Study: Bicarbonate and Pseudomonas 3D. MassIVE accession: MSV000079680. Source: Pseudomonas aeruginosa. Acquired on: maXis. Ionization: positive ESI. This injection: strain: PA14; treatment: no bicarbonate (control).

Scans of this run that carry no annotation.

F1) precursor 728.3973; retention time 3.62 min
strong (>30%): 371.1914
medium (5-30%): 372.2059 245.1244 371.2610 105.0668 275.1432 274.1384 374.1967 417.0395 492.5229 304.1454 474.2426 177.0979 217.1339 223.1118 340.1885 280.8889 513.0742

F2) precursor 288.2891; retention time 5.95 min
strong (>30%): 288.2865 270.2747
medium (5-30%): 271.2812 158.0587 88.0713 157.1122 239.0733 182.0790 106.0833 142.0770 162.0506 112.1003 136.9314 106.1023 91.0501 242.2000 119.0840 286.1635

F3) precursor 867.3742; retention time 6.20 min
strong (>30%): 453.1668
medium (5-30%): 454.1694 455.1716 437.2010 456.4176 553.0257 521.1553 435.0911 456.1649 438.2438 473.0132 250.8008 417.0712 456.8254 515.0788 749.8624 452.2400 622.0207

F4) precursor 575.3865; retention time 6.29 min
strong (>30%): 288.1945
medium (5-30%): 289.1996 191.0794 294.0997 420.7615 140.1454 307.2277 222.0735 268.0622 287.1529 135.0807 165.0538 524.4416 300.1473 310.1798 343.1236 363.1964 333.1414

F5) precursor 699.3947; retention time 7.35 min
strong (>30%): 699.3888 407.2714 184.0739 315.1030
medium (5-30%): 553.3372 211.1324 503.2418 408.2721 129.0527 504.3096 164.9264 219.0979 482.3417 504.2591 245.1234 555.3713 346.8606 303.1341

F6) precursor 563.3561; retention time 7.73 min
strong (>30%): 293.1731 294.1732
medium (5-30%): 561.4083 293.2519 324.2155 179.1087 256.7640 295.1808 209.1132 479.2599 291.2337 321.2323 315.1210 563.3491 142.9398 198.2235 342.9620 364.1673

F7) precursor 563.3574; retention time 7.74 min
strong (>30%): 293.1732
medium (5-30%): 343.2198 227.0364 276.2442 227.8338 307.2316 232.1082 321.2494 321.2909 264.2102 218.9273 386.8020 244.8931 521.2607 336.2731 354.1134 265.1425 561.3317

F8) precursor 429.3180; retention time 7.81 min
strong (>30%): 429.3193
medium (5-30%): 324.3283 325.3265 169.1629 175.1485 296.0706 123.1224 261.1818 205.1967 135.0833 265.1320 324.2444 188.9944 147.1207 107.0831 332.0980 155.0835 413.1923

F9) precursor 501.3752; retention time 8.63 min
strong (>30%): 501.3743
medium (5-30%): 197.0776 221.0440 385.3488 131.0998 225.1532 185.0282 352.3013 130.9951 402.0951 135.1201 237.2238 214.1680 343.2638 301.2023 459.3702 400.3154 334.8965

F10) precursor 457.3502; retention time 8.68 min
strong (>30%): 457.3491
medium (5-30%): 184.1263 161.1320 199.0613 95.0909 135.1131 181.1712 204.1189 389.2180 219.0892 423.3841 455.3238 149.1360 301.2095 137.1241 91.0541 357.2438 411.3518

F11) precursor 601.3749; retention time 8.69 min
strong (>30%): 267.1245 323.1845 415.1772 319.2603 149.0589
medium (5-30%): 324.1866 163.1122 268.1246 219.1756 471.2403 599.5333 124.1014 321.2341 100.0743 101.0551 335.2620 197.1197 250.1753

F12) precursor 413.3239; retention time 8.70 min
strong (>30%): 413.3233
medium (5-30%): 410.4664 289.2863 379.1427 123.1157 335.3017 356.3014 398.7225 149.0944 171.0165 227.1233 137.0542 223.2010 141.0508 257.2071 182.0257 382.3388 135.0463

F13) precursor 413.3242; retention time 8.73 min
strong (>30%): 413.3237 153.0521
medium (5-30%): 254.0858 147.1206 247.2315 371.1728 173.1390 366.4088 123.1156 179.1450 218.0428 100.0305 184.1639 333.1817 335.3222 119.0850 201.1307 183.0945

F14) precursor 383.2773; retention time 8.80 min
strong (>30%): 172.0741 173.0771 203.1080 109.1005 124.9931 345.2959 167.0724 127.0326 304.2769 111.0505 115.9423 181.0506 325.2720 112.1467
medium (5-30%): 95.0805 179.1326 168.9275 341.1971

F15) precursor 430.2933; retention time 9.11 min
strong (>30%): 430.2909 318.1648 120.0774
medium (5-30%): 149.0625 319.1753 324.3243 211.0841 176.1153 139.0704 326.3237 325.3276 428.3525 188.1482 107.0815 175.0117 196.9774 387.3340 166.1156

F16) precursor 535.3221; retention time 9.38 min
strong (>30%): 264.2668
medium (5-30%): 282.2782 252.2659 265.2711 535.3193 283.2818 95.0858 121.0988
weak (<5%): 425.2144

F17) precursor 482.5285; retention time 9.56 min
strong (>30%): 482.5281 480.5485 326.2893
medium (5-30%): 184.0742 79.0497 110.1078 464.5276 101.0751 197.0808 165.1562 243.0735 289.2557 263.0450 465.5174 263.2321 83.0873 165.0923 365.2683

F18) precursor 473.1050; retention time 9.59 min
strong (>30%): 172.1140 471.1060 473.1003 116.0502
medium (5-30%): 184.0751 471.3430 268.0308 288.0385 173.1144 118.0561 49.9513 333.2715 172.9823 321.3089 117.0518 316.2056 255.1424 391.2915

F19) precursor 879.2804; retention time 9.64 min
strong (>30%): 471.1035 473.1011
medium (5-30%): 474.1064 472.1087 116.0537 549.3508 877.5670 528.2867 422.7460 676.3850 875.5973 430.3903 675.3476 284.0071 476.0958 227.2011 415.2228 206.9915

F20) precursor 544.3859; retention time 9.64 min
strong (>30%): 225.0751 207.0645 161.0567 370.2610 179.0635 185.0811
medium (5-30%): 139.0746 156.0627 183.0671 258.1402 544.3835 167.0726 185.1147 343.2603 207.0842 198.0892 312.6874 241.1990

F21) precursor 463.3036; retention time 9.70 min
strong (>30%): 463.3050
medium (5-30%): 353.1899 351.1784 352.1779 107.0826 85.0998 125.0998 242.2849 154.0182 461.3166 184.0722 461.3652 140.0844 214.2466 297.1213 453.2474 139.1167 159.0644

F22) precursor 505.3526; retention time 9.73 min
strong (>30%): 503.3471 393.2272 256.2624 459.3827 505.3488 394.2270 102.0687 400.3032 449.3915 170.1984 347.2119 413.3007 96.0780 459.3108 187.1214 333.2903 306.1417 121.0968

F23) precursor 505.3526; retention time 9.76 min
strong (>30%): 505.3520 503.3876 503.3469 256.2583 86.0965 285.1086 107.0859 284.2915 193.1900 394.2452 291.1957 95.0790 183.0836 461.3661 149.0993 503.2960 100.0682 171.1358

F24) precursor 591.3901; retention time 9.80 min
strong (>30%): 591.3864
medium (5-30%): 479.2592 589.4310 328.3408 480.2540 367.1344 95.0829 343.4183 404.3381 363.9243 301.2125 217.0692 258.2630 350.1415 109.0972 136.0807 178.0938 223.1977

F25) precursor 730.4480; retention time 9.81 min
strong (>30%): 730.4461 184.0705 670.4382 591.5354
medium (5-30%): 346.1617 420.2249 306.1678 260.1718 558.3024 366.1977 612.4259 363.2231 165.1177 694.3112 262.2472 382.3421 205.0995 592.5468

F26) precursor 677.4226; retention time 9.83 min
strong (>30%): 677.4232 617.3992
medium (5-30%): 505.2766 674.4462 675.4734 619.4313 279.0818 505.3319 233.0789 282.1461 674.5930 489.3295 562.4150 297.0869 507.2921 566.3212 618.3969 674.4896

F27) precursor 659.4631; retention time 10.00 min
strong (>30%): 659.4622 547.3298 599.4381
medium (5-30%): 353.2058 600.4499 657.5176 269.1488 413.2639 466.3333 361.3100 216.1426 248.1403 391.2942 400.4240 547.3678 334.1254 416.1967 419.3496

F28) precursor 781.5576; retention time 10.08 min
strong (>30%): 413.2663 391.2807 414.2711
medium (5-30%): 392.2848 393.2954 777.5712 184.0723 381.2316 231.1159 86.0690 231.0843 778.6576 409.1612 123.1112 779.5436 225.0548 420.2158 288.1208

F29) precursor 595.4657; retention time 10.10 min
strong (>30%): 264.2675 310.3067
medium (5-30%): 266.1371 282.2806 265.2678 595.4570 260.1622 193.1944 593.3262 184.0826 360.2077 292.3073 252.2681 245.2316 159.1091 202.1124 220.1313 239.2328

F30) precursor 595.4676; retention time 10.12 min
strong (>30%): 264.2678 282.2772 248.1284
medium (5-30%): 593.4308 593.4041 266.1376 411.3937 313.2776 252.2802 265.2711 233.0839 56.0579 101.0708 592.7322 209.1185 85.0611 593.4136 202.1157

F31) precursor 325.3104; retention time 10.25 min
strong (>30%): 284.2923 172.0421
medium (5-30%): 109.0714 239.1565 202.0479 263.2093 186.1818 291.0332 281.2920 107.0793 199.1452 98.9835 105.0708 120.0492 163.1086 85.0228 111.0757 113.0263

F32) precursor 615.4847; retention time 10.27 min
strong (>30%): 615.4838
medium (5-30%): 279.0848 613.5015 256.2702 116.0595 301.1399 334.2380 289.2147 225.0993 532.3555 613.4686 307.2451 363.1358 349.3150 435.3194 157.0798 390.3475 555.3281

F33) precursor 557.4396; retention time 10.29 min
strong (>30%): 557.4366
medium (5-30%): 555.4481 196.2161 192.2352 127.0505 257.1301 169.0515 273.1436 273.2061 181.0692 119.0862 164.0746 258.9630 496.3500 540.4120 555.5146 187.0724 262.1749

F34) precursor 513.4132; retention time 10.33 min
strong (>30%): 513.4117
medium (5-30%): 510.5602 511.5632 416.3376 167.1342 407.6790 511.3886
weak (<5%): 169.1551 447.4192 139.1097 101.0691 227.1921 301.1438 387.4003 324.1369 332.9605 254.2768 124.0879

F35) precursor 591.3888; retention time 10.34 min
strong (>30%): 591.3893
medium (5-30%): 282.2756 264.2691 589.4420 479.2663 481.2813 124.0874 313.2843 229.0670 285.1346 531.3768 235.2898 89.0563 79.0514 588.4171 107.0505 545.4381 238.1341

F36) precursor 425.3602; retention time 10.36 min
strong (>30%): 425.3594
medium (5-30%): 101.0682 139.1097 174.0504 423.3838 81.0666 121.0988 226.2163 238.1370 247.0909 96.9197 132.0872 95.0828 275.1483 275.2835 364.4025 107.0834 313.2782

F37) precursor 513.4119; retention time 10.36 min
strong (>30%): 513.4097
medium (5-30%): 511.5650 510.5609 492.5496 282.3152 493.5545 254.2509 255.2858 496.3682 177.0767 238.1769 493.4982 213.1249 511.4698 201.0743 203.1769 339.2283 232.1263

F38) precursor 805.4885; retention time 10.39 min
strong (>30%): 415.1740 471.2370 527.2995 472.2394 528.3054 416.1859
medium (5-30%): 563.2325 619.2858 417.1844 637.3058 676.3445 184.0695 473.2303 54.9723 581.2411 675.3600 108.0855 731.4061

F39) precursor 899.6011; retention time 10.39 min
strong (>30%): 899.6045
medium (5-30%): 219.1741 242.1292 172.9769
weak (<5%): 785.0386 227.1921 205.1453 231.1039 681.4179 682.4128 894.0201 435.2206 896.7384 220.1775 303.3175 551.3312 345.1522 563.3633

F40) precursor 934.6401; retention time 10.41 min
strong (>30%): 527.3007 693.3638 637.3032 749.4248 581.2368 471.2377 583.3643 675.3497
medium (5-30%): 694.3696 638.3041 415.1734 732.4189 528.3002 750.4263 934.6426 731.4250 472.2415 619.2877

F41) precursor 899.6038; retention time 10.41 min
strong (>30%): 899.6032
medium (5-30%): 219.1745 220.1789 681.4228 897.5911
weak (<5%): 175.1275 275.2013 610.3921 417.1210 580.4479 523.2961 637.3954 703.4191 221.1211 249.1232 544.3248 708.5157 492.3865

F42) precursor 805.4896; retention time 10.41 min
strong (>30%): 415.1753 471.2361 527.3010 528.3059 472.2437 416.1801
medium (5-30%): 731.4155 638.2930 675.3503 619.2816 581.2410 563.2419 582.2402 676.3610 637.2933 620.2889 471.2961 732.4062

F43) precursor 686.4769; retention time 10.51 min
strong (>30%): 251.0939 269.1011 308.1476
medium (5-30%): 233.0739 628.4416 223.0921 252.0968 270.1037 576.3424 631.4284 628.4820 95.0770 519.2977 683.5781 320.2328 207.1426 362.1929 247.1779

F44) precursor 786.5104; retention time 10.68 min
strong (>30%): 786.5091 184.0707
medium (5-30%): 617.5126 615.5110 297.0977 279.0831 347.1708 619.5146 219.1769 674.4671 327.0666 727.5043 728.5201 194.1249 353.1567 726.5479 726.4911 261.0708

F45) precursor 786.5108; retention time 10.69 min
strong (>30%): 786.5131 184.0695
medium (5-30%): 727.5104 279.0860 297.0934 353.1496 618.5175 346.1664 617.5026 728.5447 265.9896 400.2272 567.3842 783.6950 615.4952 389.2522 329.1405 409.2127

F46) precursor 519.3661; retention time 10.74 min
strong (>30%): 519.3657 517.4229 480.5146 407.2387
medium (5-30%): 124.0831 270.3088 94.0662 473.3534 414.4458 482.5237 177.1774 351.1982 517.4726 378.1062 151.1528 193.1213 152.1173 305.2004

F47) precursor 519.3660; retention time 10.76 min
strong (>30%): 519.3662
medium (5-30%): 407.2379 408.2491 517.4219 480.5113 270.3172 295.1168 137.1309
weak (<5%): 481.5161 131.0839 220.1524 373.3522 151.0843 266.1658 503.4080 359.3016 82.0702 163.1162

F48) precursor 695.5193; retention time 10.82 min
strong (>30%): 320.1490
medium (5-30%): 321.1553 302.1399 203.1400 274.1436 692.4830 394.2219 693.5394 303.1406 542.5587 101.0719 229.1317 640.4479 400.2716 566.7794 118.8586 629.5999 551.4990

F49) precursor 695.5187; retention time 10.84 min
strong (>30%): 320.1485 256.1321
medium (5-30%): 321.1464 284.1307 274.1511 322.1482 182.0765 228.1327 376.2103 392.1919 693.5242 551.5005 488.2484 126.0711 533.0901 338.1674 311.3039 302.1417

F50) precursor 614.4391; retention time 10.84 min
strong (>30%): 614.4389 502.3138
medium (5-30%): 390.1929 503.3148 149.0509 260.1686 206.2028 611.4957 85.0649 124.0924 334.1256 133.0897 184.0560 206.1429 335.2311 239.0565 130.1592 175.1462

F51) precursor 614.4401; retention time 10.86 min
strong (>30%): 614.4400
medium (5-30%): 502.3122 503.3193 213.0759 276.1421 147.1212 117.0668 194.0978 379.3559 213.1078 298.2741 385.3260 571.5129 99.0766 271.1342 83.0801 501.4660 149.1313

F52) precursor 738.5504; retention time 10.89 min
strong (>30%): 738.5563
medium (5-30%): 260.1636 199.1515 735.4951 675.4775 253.1370 261.1702 574.5117 237.1113 439.2202 601.4832 95.0833 420.1723 680.5136 734.5803 111.0614 147.0415 232.0726

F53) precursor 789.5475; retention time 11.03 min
strong (>30%): 789.5474 184.0752
medium (5-30%): 786.5831 279.0863 298.0969 193.0245 641.5319 233.0935 297.0974 504.4612 787.5540 185.0863 133.1334 148.9855 476.3271 501.1094 671.0450 352.2119

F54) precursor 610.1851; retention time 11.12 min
strong (>30%): 355.0710 299.0578 285.0138
medium (5-30%): 300.0628 344.9785 167.0516 401.0031 260.1681 221.0815 356.0717 267.0008 239.0948 357.0669 252.2691 307.1905 282.0514 327.0321 415.0384

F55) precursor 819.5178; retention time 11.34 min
strong (>30%): 819.5186
medium (5-30%): 816.5685 817.6002 591.3926 315.1593 258.1478 383.2012 388.2882 213.1159 413.1791 759.5148 647.3691 185.0736 235.0425 247.1624 299.1389 407.2007 501.4378

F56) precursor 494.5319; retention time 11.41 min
strong (>30%): 494.5320
medium (5-30%): 270.2840 284.2935 242.2819 492.5510 254.2817 395.8505 135.0800 326.3385 233.1394
weak (<5%): 242.2482 124.1237 89.0752 126.0758 140.0635 363.3415 255.1235 271.2901

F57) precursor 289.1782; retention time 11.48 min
strong (>30%): 175.0623 188.0704 176.0658 146.0580 147.0634
medium (5-30%): 202.0781 287.1871 148.1160 161.1213 186.0520 190.0977 216.0782 273.2104 176.0892 190.2100 119.0736 124.0866 132.0464

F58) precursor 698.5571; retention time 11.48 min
strong (>30%): 253.0718 181.0502 235.0593 327.1425
medium (5-30%): 184.0754 163.0799 191.0828 80.9434 137.0777 254.0786 695.6169 327.2334 251.2081 299.2812 181.0886 191.0637 208.0658 309.1408

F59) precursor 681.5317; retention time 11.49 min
strong (>30%): 253.0708 235.0591
medium (5-30%): 254.0751 181.0460 225.0763 163.0717 309.1316 471.3997 209.0836 621.5474 679.4687 203.1066 232.1451 191.0677 399.3308 153.0531 207.0655 365.2045

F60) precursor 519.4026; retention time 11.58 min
strong (>30%): 519.4047 517.4293 175.1378 241.0939 289.0662 213.0059 517.3149 339.1404 475.8930 145.0998 171.1099 475.3449 238.1216 165.0539 517.5662 495.8323 107.9656 122.0591
